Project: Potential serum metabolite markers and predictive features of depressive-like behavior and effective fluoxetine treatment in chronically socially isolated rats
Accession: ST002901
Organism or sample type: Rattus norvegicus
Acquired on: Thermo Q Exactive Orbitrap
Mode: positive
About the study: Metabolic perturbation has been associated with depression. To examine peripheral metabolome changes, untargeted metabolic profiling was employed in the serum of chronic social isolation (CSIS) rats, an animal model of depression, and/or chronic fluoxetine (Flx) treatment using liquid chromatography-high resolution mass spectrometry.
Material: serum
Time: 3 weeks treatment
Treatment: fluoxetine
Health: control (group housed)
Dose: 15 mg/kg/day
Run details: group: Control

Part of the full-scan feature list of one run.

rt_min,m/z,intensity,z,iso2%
2.08,143.085,3.2e5,-,-
2.08,520.331,3.1e5,-,-
2.08,140.991,2.2e5,-,-
2.08,143.007,2.1e5,-,-
2.08,263.102,2.0e5,-,-
2.08,142.023,2.0e5,-,-
2.08,152.026,1.9e5,-,-
2.08,178.041,1.9e5,-,-
2.08,182.036,1.7e5,-,-
2.08,209.045,1.6e5,-,-
2.08,226.061,1.4e5,-,-
2.08,129.065,1.3e5,-,-
2.08,488.175,1.3e5,-,-
2.08,114.010,1.3e5,-,-
2.08,116.057,1.1e5,-,-
2.08,141.069,1.1e5,-,-
2.08,137.014,1.1e5,-,-
2.08,167.039,1.1e5,-,-
2.08,89.038,8.8e4,-,-
2.08,542.823,8.5e4,-,-
2.08,63.022,7.7e4,-,-
2.08,102.045,7.6e4,-,-
2.08,116.007,5.2e4,-,-
2.08,149.014,5.1e4,-,-
2.08,180.038,4.9e4,-,-
2.13,224.092,1.6e6,-,-
2.13,224.098,7.6e5,-,-
2.13,207.067,5.7e5,-,-
2.13,224.101,3.6e5,-,-
2.13,207.065,3.4e5,-,-
2.13,116.062,2.9e5,-,-
2.13,172.088,2.7e5,-,-
2.13,207.070,2.2e5,-,-
2.13,167.073,2.1e5,-,-
2.13,130.077,1.7e5,-,-
2.13,285.097,1.6e5,-,-
2.13,179.070,1.4e5,-,-
2.13,144.057,1.4e5,-,-
2.13,219.174,1.1e5,-,-
2.13,171.080,1.1e5,-,-
2.13,143.073,8.7e4,-,-
2.13,179.044,7.7e4,-,-
2.13,156.080,7.1e4,-,-
2.13,106.065,5.9e4,-,-
2.13,82.042,4.8e4,-,-
2.19,225.081,1.2e6,-,-
2.19,534.145,6.8e5,-,-
2.19,447.158,4.8e5,1,49
2.19,61.040,4.0e5,-,-
2.19,224.104,2.9e5,-,-
2.19,224.121,2.6e5,-,-
2.19,224.050,2.2e5,-,-
2.19,430.125,1.7e5,-,-
2.19,224.059,1.7e5,-,-
2.19,223.996,1.2e5,-,-
2.19,101.037,1.0e5,-,-
2.19,170.096,9.2e4,-,-
2.19,127.053,7.5e4,-,-
2.19,182.985,7.2e4,-,-
2.19,127.007,6.0e4,-,-
2.24,83.040,6.7e4,-,-
2.24,128.070,6.1e4,-,-
2.24,83.081,5.9e4,-,-
2.30,564.357,1.5e5,-,-
2.30,226.143,1.4e5,-,-
2.30,158.081,8.7e4,-,-
2.30,142.050,8.2e4,-,-
2.35,60.045,5.5e5,-,-
2.35,160.097,3.9e5,-,-
2.35,141.102,1.8e5,-,-
2.35,295.164,1.1e5,-,-
2.35,239.148,7.3e4,-,-
2.35,159.076,5.0e4,-,-
2.35,322.131,4.0e4,-,-
2.35,158.096,3.7e4,-,-
2.35,67.029,2.9e4,-,-
2.41,144.982,1.4e6,-,-
2.41,134.081,2.5e5,-,-
2.41,454.209,1.8e5,-,-
2.41,209.092,8.5e4,-,-
2.41,125.071,7.8e4,-,-
2.41,172.096,5.7e4,-,-
2.41,253.116,4.8e4,-,-
2.41,287.159,4.2e4,-,-
2.41,178.069,2.3e4,-,-
2.46,146.081,9.9e5,-,-
2.46,217.118,9.6e5,-,-
2.46,261.144,6.5e5,1,-
2.46,231.133,5.0e5,-,-
2.46,198.076,3.4e5,-,-
2.46,342.336,2.4e5,1,-
2.46,440.194,2.3e5,-,-
2.46,195.076,2.3e5,-,-
2.46,351.016,1.9e5,-,-
2.46,212.103,1.7e5,-,-
2.46,269.149,1.3e5,-,-
2.46,223.144,1.3e5,-,-
2.46,439.277,1.2e5,-,-
2.46,484.220,1.1e5,-,-
2.46,112.075,1.1e5,-,-
